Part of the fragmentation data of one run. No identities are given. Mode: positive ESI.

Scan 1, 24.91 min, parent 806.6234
702.4089 1.000, 665.6647 0.544, 701.5638 0.455, 789.4822 0.280, 682.7664 0.245, 644.8205 0.233, 184.0326 0.226, 788.8385 0.170, 551.3652 0.164, 619.6873 0.157, 304.2536 0.141, 771.8134 0.119, 663.6635 0.113, 339.3443 0.085, 481.4287 0.084, 247.1647 0.083, 605.7513 0.078, 727.0759 0.074, 621.5914 0.073, 408.2897 0.071, 748.6321 0.066, 664.7635 0.064, 718.9550 0.063, 623.6502 0.059, 747.6985 0.058, 407.3420 0.057, 379.1834 0.057, 657.3686 0.056

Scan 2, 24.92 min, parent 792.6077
668.7250 1.000, 607.6863 0.705, 651.6511 0.182, 606.9881 0.163, 719.4871 0.125, 605.4293 0.087, 762.8216 0.085, 184.0452 0.083, 612.5583 0.078, 774.6127 0.076, 625.7198 0.057, 773.6490 0.040, 642.1978 0.038, 669.7373 0.038, 720.4144 0.036, 732.7197 0.035, 683.4079 0.035, 664.4600 0.034, 645.7816 0.033, 709.6249 0.032, 347.8130 0.032, 538.0428 0.031, 201.0741 0.030

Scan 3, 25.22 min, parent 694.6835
676.6567 1.000, 677.6645 0.698, 636.7708 0.611, 618.8769 0.302, 659.7831 0.209, 187.2204 0.201, 582.4470 0.192, 565.6163 0.181, 373.3348 0.167, 566.4464 0.166, 545.5892 0.139, 570.6068 0.136, 547.5635 0.134, 235.2055 0.132, 679.3551 0.130, 393.4779 0.128, 674.6951 0.107, 195.0803 0.100, 658.8543 0.097, 611.6242 0.095, 201.2260 0.095, 656.7963 0.093, 497.5593 0.092, 525.1602 0.088, 663.0524 0.087, 463.7076 0.083, 607.7452 0.082, 527.4257 0.079

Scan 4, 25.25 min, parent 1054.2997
355.0711 1.000, 299.0629 0.991, 359.0296 0.759, 221.0853 0.676, 239.0959 0.587, 149.0454 0.578, 225.0437 0.530, 285.0107 0.402, 281.0517 0.396, 415.0379 0.357, 341.0184 0.262, 167.0563 0.243, 344.9780 0.183, 429.0889 0.163, 418.9982 0.109, 400.9875 0.106, 267.0012 0.067, 295.1037 0.060, 475.0050 0.058, 147.0658 0.041, 460.9565 0.041, 207.0326 0.038, 489.0581 0.037, 373.0827 0.033

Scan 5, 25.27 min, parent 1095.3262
703.5184 1.000, 704.6423 0.404, 468.2499 0.361, 1076.1952 0.360, 787.8335 0.355, 984.8635 0.305, 471.5016 0.276, 729.5953 0.263, 1077.2275 0.236, 744.5247 0.232, 954.8531 0.218, 322.0202 0.209, 1002.7192 0.198, 1007.1089 0.172, 732.4953 0.159, 487.2078 0.149, 407.1059 0.142, 512.3519 0.087, 525.3820 0.072

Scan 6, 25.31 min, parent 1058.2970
357.0471 1.000, 355.0732 0.827, 280.9871 0.593, 431.0330 0.571, 356.0131 0.466, 505.1013 0.465, 282.9694 0.373, 341.1241 0.361, 282.0204 0.349, 430.0797 0.321, 266.9886 0.310, 429.0667 0.310, 358.0260 0.288, 504.2401 0.243, 359.0388 0.208, 342.0704 0.189, 342.9682 0.168, 506.1652 0.152, 503.2134 0.137, 284.0561 0.130, 328.9141 0.130, 285.0957 0.126, 507.1528 0.114, 252.9619 0.106, 251.0084 0.097, 371.2125 0.095, 432.1004 0.086, 296.0848 0.085

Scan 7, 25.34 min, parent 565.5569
309.2335 1.000, 253.1474 0.652, 297.2253 0.609, 291.2321 0.548, 169.1375 0.357, 183.1446 0.319, 155.0579 0.305, 127.1098 0.287, 141.0795 0.283, 239.1484 0.268, 197.0881 0.212, 113.1104 0.157, 257.2116 0.135, 211.1395 0.123, 308.3243 0.120, 151.1354 0.081, 123.0674 0.072, 137.0464 0.069, 193.1599 0.054, 165.0652 0.049, 221.1137 0.041, 125.1148 0.040, 207.1871 0.034

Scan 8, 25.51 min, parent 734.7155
184.1070 1.000, 717.8609 0.972, 716.8253 0.683, 593.7085 0.437, 567.5287 0.415, 594.4574 0.339, 658.7687 0.288, 427.3739 0.271, 367.4127 0.255, 201.1142 0.251, 568.4478 0.227, 549.5418 0.220, 203.1749 0.193, 481.7757 0.174, 607.5514 0.173, 157.1170 0.173, 275.2732 0.171, 232.9540 0.166, 259.1305 0.160, 199.2093 0.159, 197.0891 0.156, 699.9686 0.153, 668.4254 0.149, 671.8336 0.148, 273.2617 0.147, 500.3690 0.146, 369.3306 0.140, 381.4565 0.137

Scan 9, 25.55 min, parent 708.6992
582.3898 1.000, 650.6592 0.633, 632.6667 0.532, 595.9119 0.465, 541.3507 0.418, 691.6826 0.315, 690.6693 0.302, 581.5541 0.276, 227.2738 0.268, 315.1644 0.229, 621.4277 0.202, 268.8351 0.189, 700.1325 0.187, 296.1204 0.173, 437.3346 0.168, 300.7800 0.162, 560.6119 0.161, 416.6857 0.158, 387.2651 0.155, 400.4290 0.142, 389.3123 0.142, 672.9415 0.130, 233.1891 0.125, 367.3163 0.123, 345.3813 0.123, 542.5546 0.122, 186.1242 0.117, 490.4417 0.114

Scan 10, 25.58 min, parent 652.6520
634.6007 1.000, 635.5810 0.174, 311.1812 0.036, 387.3405 0.034, 339.4029 0.031, 371.3504 0.030

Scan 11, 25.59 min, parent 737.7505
702.5262 1.000, 650.6028 0.662, 720.7121 0.541, 570.6521 0.376, 178.1623 0.371, 679.7980 0.290, 188.1744 0.210, 639.7429 0.206, 593.6421 0.172, 351.2519 0.165, 519.5930 0.163, 681.5389 0.151, 502.1985 0.146, 612.0917 0.142, 472.4481 0.137, 439.2437 0.130, 633.6877 0.126, 632.6024 0.119, 463.2986 0.112, 269.2281 0.109, 719.7572 0.108, 701.6281 0.101, 594.2651 0.100, 451.4810 0.099, 611.0098 0.085, 569.5208 0.080, 349.2267 0.073, 169.0742 0.066

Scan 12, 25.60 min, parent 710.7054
465.4633 1.000, 439.4615 0.919, 692.6909 0.912, 577.5710 0.886, 693.6058 0.854, 634.4723 0.557, 686.1304 0.432, 510.2968 0.416, 674.6035 0.393, 561.4551 0.349, 555.2958 0.345, 424.3989 0.311, 493.5314 0.310, 495.4261 0.304, 584.4604 0.300, 425.5150 0.300, 261.2156 0.296, 328.3282 0.284, 543.3961 0.278, 447.5031 0.265, 199.2443 0.263, 563.5662 0.263, 677.6837 0.249, 549.6885 0.246, 586.2973 0.245, 610.6394 0.229, 521.4744 0.221, 583.2646 0.220

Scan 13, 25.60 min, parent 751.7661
734.6169 1.000, 432.4075 0.562, 364.1215 0.477, 548.3237 0.444, 275.2109 0.427, 392.2498 0.417, 735.4062 0.405, 585.3906 0.403, 724.8004 0.400, 390.3804 0.392, 433.5098 0.389, 371.4337 0.330, 733.6046 0.323, 391.4575 0.320, 436.5035 0.278, 365.3392 0.250, 361.3481 0.241, 213.0884 0.234, 393.1738 0.230, 231.9930 0.225, 230.1077 0.221, 593.6321 0.217, 229.2113 0.213, 421.3870 0.208, 315.2370 0.205, 470.3889 0.199, 434.5208 0.189, 419.3246 0.178

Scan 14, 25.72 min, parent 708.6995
582.3732 1.000, 581.3986 0.346, 596.4008 0.338, 691.5645 0.283, 690.7940 0.275, 187.1437 0.222, 184.0543 0.098, 263.1799 0.096, 489.4410 0.094, 575.6067 0.083, 201.2355 0.077, 281.2545 0.071, 315.2946 0.069, 556.4404 0.067, 682.5075 0.063, 621.9540 0.058, 583.3477 0.056, 573.7350 0.056, 595.7029 0.054, 543.5291 0.049, 580.0973 0.049, 364.2971 0.049, 584.5362 0.048, 389.3752 0.047, 673.6956 0.045, 173.1818 0.044, 324.3630 0.044, 577.4402 0.043

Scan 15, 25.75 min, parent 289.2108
279.9407 1.000, 199.8061 0.868, 202.7892 0.809, 95.0282 0.762

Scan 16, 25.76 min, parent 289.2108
271.2396 1.000, 149.0997 0.304, 233.1255 0.158, 231.1506 0.148, 243.2168 0.145, 82.9020 0.135, 247.2200 0.103, 182.9848 0.080, 159.1768 0.072, 272.2773 0.070, 230.0682 0.069, 157.1273 0.063, 152.0506 0.058, 205.1918 0.054, 228.2448 0.053, 145.0000 0.050, 215.1661 0.042, 219.1995 0.041, 185.1701 0.036, 166.0556 0.035, 286.2173 0.034, 133.0911 0.030

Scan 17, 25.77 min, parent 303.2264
285.2010 1.000, 257.2084 0.636, 102.0886 0.454, 219.0912 0.371, 247.3113 0.286, 169.1778 0.270, 287.2677 0.250, 107.1225 0.236, 233.1125 0.199, 179.1411 0.194, 261.1468 0.191, 225.2595 0.155, 267.2302 0.154, 171.0839 0.150, 253.2148 0.137, 231.1353 0.116, 159.1208 0.116, 235.1299 0.105, 297.1445 0.105, 298.0515 0.099, 114.9747 0.098, 147.0941 0.098, 285.9874 0.090, 296.0287 0.083, 153.1767 0.080, 215.0898 0.068, 211.2115 0.068, 258.0685 0.068

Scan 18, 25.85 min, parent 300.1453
283.3054 1.000, 282.2571 0.694, 258.1734 0.332, 243.1842 0.157, 197.0972 0.115, 257.2842 0.096, 113.1527 0.093, 102.0477 0.085, 255.1873 0.082, 254.2930 0.070, 139.1606 0.067, 225.2695 0.067, 281.3467 0.064, 158.1713 0.063, 175.0372 0.061, 151.1812 0.054, 264.2584 0.042, 173.2183 0.038, 168.0344 0.035, 246.0741 0.032

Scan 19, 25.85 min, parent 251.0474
233.1537 1.000, 133.0658 0.345, 134.1439 0.304, 132.0815 0.290, 215.1840 0.207, 119.1574 0.152, 191.2219 0.147, 153.0988 0.114, 208.1802 0.089, 181.1278 0.087, 149.1319 0.087, 157.1106 0.047, 117.1406 0.047, 107.0850 0.038, 234.1752 0.034, 125.1370 0.033, 95.1281 0.031, 219.1519 0.031

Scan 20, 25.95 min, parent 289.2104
184.8105 1.000, 200.8078 0.655, 240.1016 0.571, 228.1263 0.560, 259.1660 0.518

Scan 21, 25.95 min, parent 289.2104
271.1402 1.000, 228.9855 0.317, 177.1049 0.220, 272.2182 0.204, 167.0540 0.197, 254.2271 0.168, 171.2227 0.126, 185.1651 0.117, 120.9860 0.108, 211.2028 0.094, 247.1806 0.089, 196.8948 0.079, 130.9486 0.073, 157.1761 0.071, 231.1269 0.066, 187.1191 0.064, 233.2312 0.063, 201.0989 0.061, 105.0211 0.056, 227.2591 0.042, 274.2664 0.037, 133.1593 0.032, 228.1815 0.030

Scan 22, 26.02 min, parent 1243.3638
1226.0138 1.000, 1224.9553 0.755, 1188.8215 0.285, 690.5695 0.081, 1195.0530 0.034

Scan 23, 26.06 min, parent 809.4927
435.3414 1.000, 417.4044 0.504, 339.9766 0.158, 792.4140 0.108, 791.7030 0.090, 790.4777 0.043, 291.2838 0.035

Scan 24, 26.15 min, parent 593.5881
281.2418 1.000, 309.1526 0.813, 263.2985 0.700, 183.1090 0.684, 585.0892 0.631, 169.1747 0.499, 225.2063 0.438, 319.2849 0.416, 127.0093 0.412, 203.1218 0.315, 353.2680 0.310, 575.5934 0.291, 449.3119 0.281, 342.3671 0.261, 576.5083 0.257, 313.0400 0.252, 385.1089 0.250, 135.1096 0.237, 295.2616 0.233, 492.7750 0.230, 501.2389 0.221, 550.5112 0.220, 465.2750 0.213, 541.1205 0.196, 551.4360 0.196, 137.1711 0.193, 189.1679 0.184, 113.1464 0.175

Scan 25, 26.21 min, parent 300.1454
283.2171 1.000, 282.2533 0.555, 258.2022 0.154, 254.2492 0.150, 199.0793 0.096, 240.2362 0.095, 256.0962 0.077, 281.2665 0.074, 196.1693 0.065, 184.2042 0.063, 241.0898 0.055, 180.0314 0.054, 183.1606 0.047, 238.9583 0.045, 200.0851 0.043, 265.1720 0.042, 95.0167 0.040, 206.0775 0.039

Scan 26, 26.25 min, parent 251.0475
133.1212 1.000, 233.2219 0.963, 132.1014 0.569, 134.0450 0.360, 181.0630 0.129, 215.2109 0.121, 209.1152 0.117, 195.1613 0.116, 154.9272 0.103, 117.0060 0.101, 118.0531 0.086, 175.1371 0.074, 123.0735 0.062, 149.0359 0.061, 234.1252 0.059, 223.2071 0.050, 95.0122 0.048, 171.1945 0.046, 206.0843 0.042, 192.9811 0.036, 105.0194 0.034, 221.1873 0.033, 189.1093 0.030

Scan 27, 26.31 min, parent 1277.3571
355.0947 1.000, 429.1804 0.765, 503.1659 0.649, 280.9879 0.540, 356.1225 0.419, 341.0036 0.400, 430.1306 0.348, 431.1595 0.293, 504.1470 0.248, 505.0969 0.228, 282.0786 0.205, 357.0140 0.138, 326.9260 0.132, 369.1736 0.117, 342.1124 0.098, 267.0073 0.088, 325.0417 0.083, 342.9619 0.079, 415.0487 0.076, 268.0697 0.071, 326.1467 0.070, 578.1854 0.054, 283.1146 0.053, 427.9413 0.053, 577.0587 0.047, 295.1089 0.046, 579.2675 0.040, 1022.6428 0.037

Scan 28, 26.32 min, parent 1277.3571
355.0000 1.000, 429.0452 0.748, 280.9681 0.674, 340.9794 0.499, 430.0077 0.453, 504.0906 0.392, 356.0461 0.359, 503.0488 0.349, 342.0242 0.248, 282.0233 0.161, 416.0168 0.120, 415.1476 0.096, 326.1291 0.086, 325.0674 0.074, 1243.1030 0.071, 327.9113 0.066, 265.0363 0.064, 295.8204 0.058, 399.2694 0.052, 326.9747 0.050, 294.8617 0.048, 734.4518 0.046, 368.9299 0.046, 578.3615 0.042, 577.0234 0.039, 1241.6503 0.035, 490.1862 0.034, 907.9689 0.033

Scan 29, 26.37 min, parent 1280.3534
355.0117 1.000, 431.2047 0.543, 505.0741 0.435, 341.0402 0.402, 356.9998 0.359, 358.0083 0.293, 266.9883 0.292, 356.0262 0.267, 775.5469 0.256, 564.1761 0.250, 282.9203 0.250, 609.4068 0.216, 429.1426 0.212, 432.0065 0.202, 325.9312 0.188, 503.1074 0.171, 282.0027 0.142, 264.9810 0.135, 578.3467 0.133, 342.9837 0.131, 268.9626 0.120, 295.1913 0.105, 372.0376 0.096, 326.8353 0.089, 784.0799 0.083, 344.1367 0.072, 506.3648 0.068, 325.0162 0.062

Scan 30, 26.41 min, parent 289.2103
271.1174 1.000, 88.0850 0.297, 175.0048 0.196, 247.2130 0.182, 197.0867 0.170, 183.1422 0.156, 171.1358 0.131, 137.0718 0.123, 189.1283 0.113, 230.0575 0.099, 261.0475 0.097, 229.0351 0.093, 232.2252 0.074, 272.1319 0.057, 166.0637 0.052, 109.1248 0.049, 191.1574 0.044, 134.0750 0.034, 131.1258 0.034, 211.1290 0.034, 205.2587 0.033

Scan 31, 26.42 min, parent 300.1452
283.2329 1.000, 282.2696 0.764, 243.2325 0.161, 258.3012 0.159, 193.9930 0.139, 151.1646 0.128, 265.2674 0.126, 255.1880 0.094, 254.2365 0.088, 291.2055 0.079, 240.2985 0.073, 200.1262 0.073, 128.0196 0.061, 179.9410 0.059, 141.1491 0.053, 115.1141 0.046, 176.1578 0.046, 285.2024 0.038, 127.0921 0.032, 119.0804 0.031

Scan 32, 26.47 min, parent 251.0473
233.1344 1.000, 223.1113 0.217, 191.1146 0.197, 134.1049 0.189, 209.1488 0.178, 177.9299 0.148, 149.0550 0.125, 123.0029 0.100, 135.1254 0.096, 175.1684 0.084, 117.0848 0.082, 120.1544 0.079, 117.8370 0.073, 190.1842 0.073, 183.1478 0.064, 163.1704 0.049, 129.0903 0.039, 234.1461 0.038

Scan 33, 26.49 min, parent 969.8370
685.6390 1.000, 624.7093 0.168, 623.5855 0.073, 713.5846 0.073, 952.7675 0.069, 622.5111 0.046, 678.5090 0.033

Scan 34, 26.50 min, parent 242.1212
225.1995 1.000, 182.1386 0.177, 196.2390 0.154, 214.2300 0.130, 200.1983 0.110, 224.1771 0.107, 140.8541 0.103, 170.1739 0.101, 166.0833 0.101, 124.9990 0.080, 213.1814 0.077, 235.2163 0.070, 198.2466 0.055, 99.0396 0.042, 212.1212 0.031

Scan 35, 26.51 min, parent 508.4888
508.4890 1.000, 165.0157 0.006, 150.8256 0.006, 343.6663 0.006, 358.1534 0.006, 452.3376 0.006, 154.8458 0.005, 215.9433 0.005, 210.1128 0.005

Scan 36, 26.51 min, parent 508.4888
490.6694 1.000, 491.5286 0.764, 410.4153 0.510, 271.1802 0.303, 495.9867 0.298, 199.1659 0.291, 242.2939 0.278, 282.1747 0.270, 309.3195 0.264, 345.2226 0.243, 402.4642 0.234, 447.3454 0.232, 422.2438 0.221

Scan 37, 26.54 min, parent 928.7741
928.7668 1.000, 911.8043 0.700, 910.6788 0.686, 327.1111 0.130, 289.2441 0.107, 524.5883 0.105, 516.3875 0.088, 644.6488 0.081, 548.3441 0.076, 732.4715 0.073, 506.4436 0.070, 247.0890 0.065, 592.4750 0.065, 797.7584 0.062, 433.4350 0.059, 593.2705 0.058, 871.1623 0.058, 265.1440 0.057, 675.5186 0.055, 746.5073 0.053, 805.5920 0.052, 870.0081 0.050, 550.4864 0.049, 401.4874 0.039, 233.1455 0.039, 229.2240 0.038, 315.2800 0.035, 628.2951 0.033

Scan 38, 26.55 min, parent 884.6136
184.0406 1.000, 867.6219 0.705, 373.4394 0.442, 824.8192 0.398, 644.5751 0.337, 201.1073 0.307, 317.2515 0.264, 329.2117 0.256, 331.2911 0.243, 825.7865 0.238, 244.9580 0.230, 261.2165 0.202, 303.2427 0.200, 263.2294 0.197, 393.3158 0.180, 551.3425 0.176, 797.6683 0.172, 315.2256 0.169, 233.1275 0.168, 581.2648 0.168, 621.6522 0.161, 616.5919 0.158, 505.3715 0.155, 433.3087 0.153, 447.3615 0.152, 521.4249 0.149, 653.4855 0.137, 187.0877 0.134

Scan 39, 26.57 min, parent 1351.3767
355.0038 1.000, 429.0764 0.956, 430.0891 0.559, 503.0408 0.462, 341.0015 0.429, 281.0365 0.300, 355.9511 0.282, 505.1849 0.232, 504.1168 0.227, 325.0014 0.215, 357.1370 0.200, 431.0781 0.197, 326.9401 0.182, 342.0470 0.150, 343.0283 0.083, 577.1960 0.073, 368.6514 0.063, 369.3164 0.058, 415.1360 0.057, 282.1442 0.049, 427.7133 0.043, 579.1465 0.038, 723.3588 0.033

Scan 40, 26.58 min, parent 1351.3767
428.9883 1.000, 354.9736 0.793, 340.9616 0.704, 430.0533 0.515, 281.0035 0.318, 503.0397 0.310, 504.1053 0.243, 356.1347 0.226, 324.9616 0.180, 327.0905 0.096, 578.1417 0.090, 295.0143 0.088, 282.0092 0.081, 326.0041 0.066, 341.9345 0.050, 400.8748 0.042, 296.8932 0.040, 414.8934 0.039, 416.2988 0.038, 1316.0940 0.037, 369.0854 0.035, 798.6660 0.033

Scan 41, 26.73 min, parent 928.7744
911.9521 1.000, 910.7346 0.946, 787.1586 0.935, 893.8063 0.727, 664.6386 0.554, 745.7008 0.421, 743.6366 0.396, 676.5325 0.356, 749.5167 0.354, 909.8928 0.318, 522.5766 0.310, 546.4330 0.291, 870.5013 0.279, 391.4252 0.275, 726.7268 0.272, 304.1505 0.255, 885.6022 0.251, 793.6219 0.234, 679.4389 0.233, 448.1860 0.225, 421.2296 0.220, 844.2759 0.217, 451.2806 0.204, 203.0701 0.202, 504.5120 0.197, 475.4704 0.190, 869.7053 0.189, 549.4877 0.179

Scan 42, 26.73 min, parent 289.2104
271.1685 1.000, 229.1609 0.441, 187.0801 0.214, 272.1618 0.190, 179.1898 0.134, 145.1669 0.117, 199.1995 0.114, 231.0815 0.112, 175.1842 0.106, 220.1877 0.101, 244.9945 0.095, 99.0734 0.095, 73.0943 0.074, 123.1102 0.070, 197.1031 0.069, 107.1448 0.058, 183.1488 0.054, 226.1621 0.050, 230.2267 0.049, 131.0355 0.041, 261.1829 0.041, 141.1657 0.034, 91.0596 0.031

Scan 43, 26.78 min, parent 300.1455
283.2105 1.000, 282.2568 0.618, 254.0808 0.239, 240.0388 0.117, 281.1568 0.116, 241.2238 0.113, 268.2700 0.099, 265.2794 0.095, 151.0767 0.076, 243.1980 0.073, 170.1154 0.044, 226.1841 0.042, 245.1715 0.041, 176.0886 0.038, 246.2964 0.038, 162.9546 0.038, 174.2189 0.037, 237.1362 0.035, 192.9699 0.033, 289.3514 0.031

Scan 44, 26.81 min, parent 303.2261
285.2583 1.000, 225.1394 0.446, 261.0150 0.445, 257.1909 0.414, 117.0564 0.342, 286.1715 0.326, 109.0919 0.303, 286.9695 0.297, 211.1902 0.230, 105.1339 0.205, 219.1252 0.189, 133.1602 0.161, 243.0998 0.159, 179.1804 0.148, 161.1954 0.146, 197.1172 0.138, 298.1411 0.135, 233.0352 0.135, 275.2521 0.127, 93.1314 0.123, 244.1989 0.117, 220.9118 0.115, 247.2401 0.107, 199.2035 0.095, 207.0569 0.092, 119.1518 0.084, 131.0681 0.075, 210.1252 0.067

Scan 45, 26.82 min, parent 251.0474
133.1291 1.000, 134.1610 0.597, 233.2496 0.565, 132.1484 0.453, 118.1122 0.359, 189.1473 0.327, 205.2172 0.199, 181.1467 0.180, 191.2168 0.164, 195.1642 0.112, 223.2511 0.112, 215.2692 0.103, 123.1132 0.089, 189.8909 0.084, 236.2033 0.070, 135.1727 0.063, 59.0898 0.059, 141.1489 0.056, 157.0668 0.049, 155.1360 0.043, 219.1274 0.043, 167.1261 0.042, 151.1428 0.040, 91.0623 0.038, 232.1787 0.034, 113.1031 0.032

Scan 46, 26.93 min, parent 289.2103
271.2946 1.000, 229.0162 0.324, 230.1442 0.252, 227.1329 0.230, 173.2249 0.209, 219.0945 0.178, 231.1583 0.164, 157.0999 0.150, 234.1377 0.148, 193.1875 0.137, 141.1749 0.133, 194.9066 0.124, 175.2036 0.086, 105.0558 0.068, 226.2051 0.066, 247.2982 0.062, 204.2170 0.057, 144.9741 0.049, 248.2660 0.037, 171.1534 0.035

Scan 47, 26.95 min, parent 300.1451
283.1866 1.000, 282.2765 0.532, 243.1869 0.266, 199.1331 0.123, 168.1176 0.119, 128.1431 0.107, 271.1905 0.103, 283.9235 0.094, 95.0774 0.087, 258.2580 0.084, 137.1549 0.083, 265.1828 0.081, 240.2404 0.061, 281.1477 0.059, 257.1774 0.040, 151.1932 0.036, 155.1300 0.033, 227.2798 0.033

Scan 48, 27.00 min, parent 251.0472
233.1425 1.000, 134.1428 0.440, 132.1371 0.230, 191.1765 0.229, 209.2260 0.147, 234.1868 0.142, 118.1374 0.141, 173.1973 0.113, 193.0418 0.102, 232.1877 0.101, 163.0569 0.084, 127.1288 0.070, 151.0806 0.063, 205.1996 0.061, 120.1566 0.053, 117.0968 0.046, 157.1358 0.044, 125.1273 0.042, 124.0223 0.039, 196.0098 0.038, 210.2136 0.037, 139.1196 0.036, 167.1599 0.034, 153.1353 0.033, 147.1163 0.032, 180.9745 0.032

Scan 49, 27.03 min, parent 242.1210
225.1467 1.000, 224.2271 0.381, 200.0994 0.368, 182.0667 0.330, 206.1812 0.192, 136.9550 0.146, 89.1139 0.107, 156.0945 0.087, 138.0553 0.068, 236.2645 0.052, 214.2286 0.050, 223.1963 0.049, 200.9757 0.046, 210.0916 0.036

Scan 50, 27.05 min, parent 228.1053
186.9397 1.000, 211.0612 0.488, 210.0243 0.340, 168.1095 0.205, 186.0344 0.094, 200.2244 0.092, 172.1189 0.073, 182.2156 0.045, 221.1899 0.041, 192.0433 0.037, 151.0186 0.035, 155.1661 0.034

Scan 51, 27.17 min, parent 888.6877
747.7930 1.000, 184.0610 0.953, 871.7667 0.386, 571.5160 0.249, 870.5748 0.219, 583.4837 0.140, 442.6552 0.125, 364.2410 0.112, 375.4362 0.108, 481.2567 0.105, 271.2444 0.102, 475.2065 0.095, 304.1398 0.092, 779.3519 0.091, 817.6513 0.090, 273.1670 0.090, 388.9609 0.083, 185.1443 0.081, 767.5279 0.079, 790.7670 0.079, 567.4898 0.077, 346.2797 0.077, 617.5526 0.077, 736.9798 0.077, 450.7184 0.075, 581.5055 0.074, 741.6423 0.072, 739.4977 0.071

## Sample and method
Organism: Homo sapiens
Acquired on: LTQ Orbitrap Velos
Preparation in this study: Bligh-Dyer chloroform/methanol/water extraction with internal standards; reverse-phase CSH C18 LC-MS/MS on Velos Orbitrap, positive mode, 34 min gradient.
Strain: HEK293T-ACE2
Material: cells
Treatment: mock infection
Title: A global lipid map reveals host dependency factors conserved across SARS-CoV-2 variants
